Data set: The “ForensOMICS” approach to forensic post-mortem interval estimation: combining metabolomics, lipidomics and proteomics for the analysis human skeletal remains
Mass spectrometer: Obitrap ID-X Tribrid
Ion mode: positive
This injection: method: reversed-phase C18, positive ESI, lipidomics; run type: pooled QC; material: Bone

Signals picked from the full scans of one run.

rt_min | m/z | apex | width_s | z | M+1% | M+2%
0.03 | 821.5719 | 2.3e6 | 3 | - | - | -
0.03 | 880.1149 | 2.2e6 | 2 | 1 | 23 | -
0.03 | 756.5359 | 1.9e6 | 7 | - | - | -
0.03 | 843.5846 | 1.9e6 | 2 | 2 | 82 | -
0.03 | 836.5901 | 1.9e6 | 2 | - | - | -
0.03 | 727.0271 | 1.7e6 | 2 | - | - | -
0.03 | 1080.7991 | 1.4e6 | 2 | - | - | -
0.03 | 749.0400 | 1.4e6 | 4 | - | - | -
0.03 | 378.3595 | 1.4e6 | 2 | - | - | -
0.03 | 688.5221 | 1.3e6 | 2 | - | - | -
0.03 | 466.4117 | 1.3e6 | 2 | - | - | -
0.03 | 709.4472 | 1.3e6 | 2 | - | - | -
0.03 | 452.3963 | 1.2e6 | 3 | - | - | -
0.03 | 540.4484 | 1.2e6 | 3 | - | - | -
0.03 | 1124.8255 | 1.2e6 | 3 | - | - | -
0.03 | 571.4617 | 1.2e6 | 2 | - | - | -
0.03 | 866.0998 | 1.1e6 | 3 | 2 | 61 | -
0.03 | 665.4208 | 1.1e6 | 2 | - | - | -
0.03 | 902.6296 | 1.1e6 | 2 | - | - | -
0.03 | 923.6396 | 1.1e6 | 2 | 2 | 107 | -
0.03 | 793.0658 | 1.1e6 | 2 | - | - | -
0.03 | 408.3699 | 1.0e6 | 3 | - | - | -
0.03 | 717.5237 | 1.0e6 | 2 | 2 | 53 | -
0.03 | 422.3857 | 9.9e5 | 4 | - | - | -
0.03 | 731.9619 | 9.8e5 | 2 | - | - | -
0.03 | 578.4148 | 9.6e5 | 7 | - | - | -
0.03 | 1008.7419 | 9.6e5 | 2 | 1 | 62 | -
0.03 | 673.4971 | 9.4e5 | 3 | 1 | 45 | -
0.03 | 668.9851 | 9.1e5 | 2 | - | - | -
0.03 | 584.4745 | 9.0e5 | 3 | 1 | 49 | -
0.03 | 905.6976 | 8.9e5 | 2 | - | - | -
0.03 | 510.4380 | 8.4e5 | 3 | 1 | 33 | -
0.03 | 757.0373 | 8.3e5 | 2 | - | - | -
0.03 | 761.5501 | 8.2e5 | 2 | 2 | 103 | -
0.03 | 624.9588 | 8.1e5 | 3 | - | - | -
0.03 | 993.7504 | 8.0e5 | 3 | - | - | -
0.03 | 651.4857 | 7.9e5 | 2 | 2 | 61 | -
0.03 | 537.6777 | 7.5e5 | 7 | - | - | -
0.03 | 775.4859 | 7.4e5 | 2 | 2 | 123 | -
0.03 | 585.4441 | 7.1e5 | 3 | - | - | -
0.03 | 646.9718 | 7.1e5 | 5 | - | - | -
0.03 | 965.7194 | 6.4e5 | 2 | - | - | -
0.03 | 909.6241 | 6.4e5 | 4 | 2 | 95 | -
0.03 | 672.4911 | 6.3e5 | 3 | - | - | -
0.03 | 783.5638 | 6.1e5 | 3 | - | - | -
0.03 | 931.6364 | 6.1e5 | 2 | 2 | 81 | -
0.03 | 695.5121 | 6.1e5 | 3 | - | - | -
0.03 | 753.9747 | 5.9e5 | 4 | - | - | -
0.03 | 863.5384 | 5.9e5 | 3 | - | - | -
0.03 | 554.4639 | 5.6e5 | 2 | - | - | -
0.03 | 819.5130 | 5.6e5 | 3 | - | - | -
0.03 | 1053.7717 | 5.6e5 | 5 | - | - | -
0.03 | 564.3604 | 5.6e5 | 3 | - | - | -
0.03 | 1141.8250 | 5.4e5 | 2 | - | - | -
0.03 | 740.0394 | 5.3e5 | 2 | - | - | -
0.03 | 789.6141 | 5.2e5 | 2 | - | - | -
0.03 | 827.5893 | 5.1e5 | 3 | - | - | -
0.03 | 968.1678 | 5.0e5 | 3 | - | - | -
0.03 | 656.5320 | 5.0e5 | 3 | - | - | -
0.03 | 436.3648 | 4.9e5 | 3 | - | - | -
0.03 | 629.9736 | 4.9e5 | 2 | - | - | -
0.03 | 631.4511 | 4.8e5 | 2 | - | - | -
0.03 | 683.5023 | 4.8e5 | 3 | - | - | -
0.17 | 797.4992 | 7.3e5 | 2 | - | - | -
0.20 | 612.4282 | 7.4e5 | 8 | - | - | -
0.20 | 651.1224 | 6.2e5 | 2 | - | - | -
0.20 | 946.1549 | 5.0e5 | 8 | - | - | -
0.38 | 836.5904 | 1.3e6 | 3 | - | - | -
0.38 | 643.4077 | 9.3e5 | 2 | 1 | 15 | -
0.38 | 510.4378 | 9.2e5 | 2 | - | - | -
0.38 | 599.3812 | 7.4e5 | 2 | - | - | -
0.38 | 709.9483 | 6.1e5 | 3 | - | - | -
0.38 | 761.5497 | 5.9e5 | 2 | - | - | -
0.38 | 718.0265 | 5.8e5 | 2 | - | - | -
0.38 | 674.0000 | 5.6e5 | 3 | - | - | -
0.38 | 493.9864 | 5.6e5 | 3 | 3 | 45 | -
0.38 | 478.9764 | 5.5e5 | 3 | - | - | -
0.38 | 968.1681 | 5.5e5 | 6 | - | - | -
0.38 | 656.5315 | 4.8e5 | 3 | - | - | -
0.52 | 513.8440 | 1.9e6 | 3 | - | - | -
0.56 | 378.3594 | 8.2e5 | 5 | - | - | -
0.59 | 1036.7733 | 1.2e6 | 7 | 1 | 59 | -
0.59 | 1080.7992 | 1.1e6 | 3 | - | - | -
0.59 | 992.7465 | 1.1e6 | 3 | - | - | -
0.59 | 1124.8256 | 1.0e6 | 9 | - | - | -
0.59 | 920.6890 | 8.8e5 | 5 | - | - | -
0.59 | 673.4974 | 7.5e5 | 2 | - | - | -
0.59 | 584.4745 | 6.5e5 | 5 | 1 | 37 | -
0.59 | 466.4117 | 6.5e5 | 4 | 1 | 38 | -
0.59 | 510.4377 | 6.0e5 | 5 | - | - | -
0.59 | 837.0914 | 5.6e5 | 2 | - | - | -
0.59 | 627.1036 | 5.1e5 | 8 | - | - | -
0.59 | 887.6108 | 5.0e5 | 5 | - | - | -
0.59 | 1097.7981 | 4.8e5 | 2 | - | - | -
0.59 | 554.4641 | 4.8e5 | 3 | - | - | -
0.75 | 717.5237 | 5.9e5 | 6 | - | - | -
0.75 | 946.1548 | 5.5e5 | 10 | - | - | -
0.75 | 1125.8288 | 5.0e5 | 7 | - | - | -
0.79 | 746.5642 | 1.3e6 | 25 | - | - | -
0.79 | 901.6267 | 1.0e6 | 5 | 1 | 71 | -
